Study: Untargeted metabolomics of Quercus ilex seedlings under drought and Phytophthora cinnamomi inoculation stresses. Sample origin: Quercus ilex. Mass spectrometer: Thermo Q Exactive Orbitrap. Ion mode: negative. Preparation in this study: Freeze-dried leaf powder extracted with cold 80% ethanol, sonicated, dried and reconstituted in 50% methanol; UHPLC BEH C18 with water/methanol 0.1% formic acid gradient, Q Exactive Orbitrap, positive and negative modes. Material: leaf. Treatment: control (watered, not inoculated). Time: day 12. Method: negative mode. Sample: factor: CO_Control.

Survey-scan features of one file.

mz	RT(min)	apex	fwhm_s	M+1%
445.1139	6.39	8.1e5	3	20
487.1819	6.40	1.2e6	3	24
479.1197	6.40	9.0e5	3	34
517.1907	6.40	8.0e5	3	24
671.1980	6.40	2.8e6	3	38
533.2234	6.40	1.4e6	3	32
501.1612	6.40	1.1e6	3	-
375.1657	6.40	1.1e6	4	22
595.1453	6.40	1.1e6	8	36
805.2920	6.40	1.0e6	3	36
451.2188	6.40	9.3e5	4	-
197.9631	6.40	8.5e5	15	-
633.2548	6.41	2.0e6	3	42
529.0596	6.41	9.5e5	3	26
328.0248	6.41	2.4e6	3	-
130.9440	6.42	5.7e6	3	-
599.2342	6.42	4.0e6	3	30
384.9349	6.42	3.2e6	9	8
611.1402	6.42	1.8e6	5	36
481.2292	6.42	1.1e6	5	26
527.2339	6.43	4.3e6	3	24
451.1397	6.43	2.3e6	3	28
512.2032	6.43	1.6e6	5	29
559.2183	6.43	9.2e5	3	38
541.2284	6.43	3.3e6	3	29
639.2055	6.43	2.9e6	3	30
577.2070	6.43	2.0e6	3	29
469.1925	6.43	2.0e6	3	23
551.1039	6.43	1.3e6	3	29
251.0899	6.43	1.1e6	3	-
595.2225	6.43	9.9e5	3	24
615.2282	6.43	8.7e5	3	34
555.2073	6.44	5.5e6	3	29
387.1447	6.44	4.6e6	3	25
501.1379	6.44	2.5e6	3	25
383.1320	6.44	1.2e6	3	20
673.1804	6.44	1.0e6	3	39
511.2393	6.44	9.9e5	3	31
537.1795	6.44	9.5e5	3	24
433.1502	6.44	8.7e5	5	-
419.2285	6.44	8.4e6	3	22
509.2233	6.44	2.7e6	6	29
487.2161	6.44	2.6e6	3	28
403.1142	6.44	8.6e5	3	-
435.0926	6.45	1.7e6	3	19
645.2764	6.45	1.5e6	3	-
153.0920	6.45	7.9e6	3	12
547.1819	6.45	2.4e6	3	29
675.2863	6.45	2.2e6	5	41
219.0636	6.46	4.6e6	3	11
401.0486	6.46	3.6e6	3	20
287.0570	6.46	2.3e6	3	15
475.1607	6.47	1.4e6	3	32
501.1962	6.47	1.4e6	3	19
485.3342	6.47	1.2e6	3	29
495.1871	6.47	4.0e6	3	29
525.2181	6.47	3.5e6	3	26
433.2080	6.47	2.9e6	3	19
775.2812	6.47	9.9e5	5	46
187.0974	6.48	7.5e6	3	10
429.1761	6.48	3.7e6	5	25
315.0145	6.48	3.1e6	3	16
130.9440	6.48	6.8e6	3	-
497.1661	6.48	2.4e6	6	25
443.1556	6.48	1.9e6	5	-
507.2441	6.48	8.2e5	3	26
469.1839	6.49	3.3e6	3	21
407.1835	6.49	2.4e6	2	25
559.1428	6.49	2.2e6	2	24
551.2703	6.49	2.2e6	3	28
503.1590	6.49	1.5e6	2	26
445.1503	6.49	7.0e6	2	26
447.0930	6.49	6.8e6	3	23
547.2389	6.49	1.8e6	4	36
517.1916	6.49	1.3e6	3	25
667.2394	6.49	1.3e6	2	41
505.1719	6.49	1.2e6	3	23
113.9887	6.50	8.1e6	3	-
539.2339	6.50	4.8e6	3	28
791.2772	6.50	1.5e6	8	43
212.9107	6.50	1.3e6	6	-
607.2215	6.50	8.9e5	3	30
367.1524	6.50	8.4e5	6	-
499.1797	6.50	8.8e6	3	25
112.9820	6.50	2.6e6	9	-
354.2395	6.50	2.1e6	3	16
745.2715	6.50	1.6e6	3	44
80.3904	6.50	1.6e6	1	-
813.2973	6.50	1.1e6	3	49
468.2324	6.51	3.9e6	3	24
497.2239	6.51	5.7e6	3	22
80.3920	6.52	8.3e6	2	-
80.3906	6.52	5.7e6	1	-
677.4936	6.52	2.7e6	3	45
80.5034	6.52	2.6e6	3	-
429.1530	6.52	1.8e6	5	17
565.2111	6.52	1.8e6	3	25
80.5021	6.52	1.7e6	3	-
859.4765	6.52	1.1e6	3	64
843.4623	6.52	7.9e5	3	41
795.4326	6.53	3.6e6	4	57
740.4922	6.53	3.5e6	4	-
181.0505	6.53	3.1e6	3	10
471.1294	6.53	2.5e6	3	24
535.2391	6.53	1.2e6	3	-
475.1609	6.54	1.6e6	3	-
565.2491	6.54	1.3e6	4	29
395.1919	6.54	9.0e5	3	-
809.4482	6.54	6.5e6	4	54
481.1714	6.54	2.1e6	3	30
741.4958	6.54	1.5e6	4	29
789.4802	6.54	1.5e6	4	47
417.1765	6.55	1.6e6	3	19
615.2457	6.55	8.6e5	3	43
593.2054	6.55	8.4e5	4	30
328.0248	6.55	1.0e6	3	-
309.1317	6.56	2.5e6	3	-
679.2600	6.56	1.1e6	2	-
385.1266	6.56	1.0e6	3	20
463.1806	6.56	8.8e5	4	-
627.1350	6.56	8.4e5	3	44
497.2029	6.56	2.4e6	3	24
633.2552	6.56	1.1e6	3	40
487.1608	6.56	8.0e5	3	29
379.1971	6.57	3.5e6	3	15
577.2498	6.57	1.9e6	3	30
701.2446	6.57	8.0e5	3	37
347.1707	6.57	8.0e5	8	-
645.2761	6.57	7.8e6	3	35
489.1037	6.57	7.2e6	3	24
473.1451	6.57	1.2e6	3	27
601.2124	6.57	9.5e5	3	37
537.1796	6.57	8.6e5	3	20
415.1971	6.58	3.1e6	3	22
469.1926	6.58	1.9e6	3	19
543.2075	6.58	1.8e6	5	30
483.1856	6.58	2.8e6	4	25
512.2032	6.58	1.4e6	3	20
130.9440	6.59	5.2e6	2	-
585.2340	6.59	2.5e6	3	33
511.1449	6.59	2.5e6	3	28
407.1710	6.59	1.3e6	3	25
525.1972	6.59	8.3e5	4	23
487.1818	6.59	1.0e6	3	26
387.1447	6.60	5.3e6	3	23
501.1381	6.60	3.6e6	3	25
433.1501	6.60	1.8e6	5	29
639.2274	6.60	1.2e6	3	41
435.2233	6.60	2.2e6	3	20
421.2806	6.60	1.8e6	4	26
503.2112	6.60	1.3e6	3	18
601.2497	6.61	2.1e6	5	31
485.1664	6.61	1.6e6	3	24
489.2680	6.61	1.1e6	3	30
271.0611	6.61	8.5e5	3	-
557.2235	6.61	2.3e6	3	30
615.2443	6.62	3.5e6	3	36
555.2449	6.62	2.9e6	3	29
685.2499	6.62	2.6e6	3	37
535.2391	6.62	1.9e6	3	30
511.2390	6.62	1.8e6	5	26
623.2325	6.62	1.4e6	3	28
112.9817	6.63	2.3e6	6	-
503.1565	6.63	1.1e6	3	28
523.2390	6.63	9.7e5	3	26
539.2341	6.63	8.0e5	4	30
555.1328	6.63	2.4e6	3	26
585.1223	6.63	1.0e6	3	19
545.1868	6.64	1.7e6	3	28
573.2161	6.64	8.5e5	3	30
575.2319	6.64	2.2e6	3	25
605.2220	6.65	8.8e5	3	28
523.2003	6.66	1.5e6	3	21
535.1608	6.66	1.3e6	3	30
327.2286	6.66	1.1e6	3	21
397.1137	6.66	9.4e5	3	27
455.2133	6.66	6.0e6	3	23
517.1900	6.66	1.4e6	5	23
723.1175	6.66	1.4e6	3	49
227.0712	6.66	9.6e5	3	19
529.1922	6.67	4.0e6	3	29
597.1247	6.67	2.7e6	3	34
461.2029	6.67	1.0e6	6	26
131.9442	6.67	8.2e5	13	-
449.2027	6.67	3.6e6	6	24
597.1791	6.67	1.5e6	3	30
581.1860	6.68	2.4e6	3	29
653.2215	6.68	1.6e6	3	33
513.2302	6.68	1.6e6	3	-
631.2394	6.68	1.2e6	3	42
467.1919	6.68	1.9e6	6	29
451.0880	6.68	1.8e6	3	21
527.2127	6.68	1.5e6	4	29
489.1037	6.69	9.2e6	3	26
513.1971	6.69	4.0e6	3	27
523.2181	6.69	1.4e6	3	29
543.2069	6.69	9.1e5	3	35
559.2016	6.69	8.1e5	3	28
433.2077	6.69	4.5e6	3	20
567.1139	6.69	3.0e6	3	31
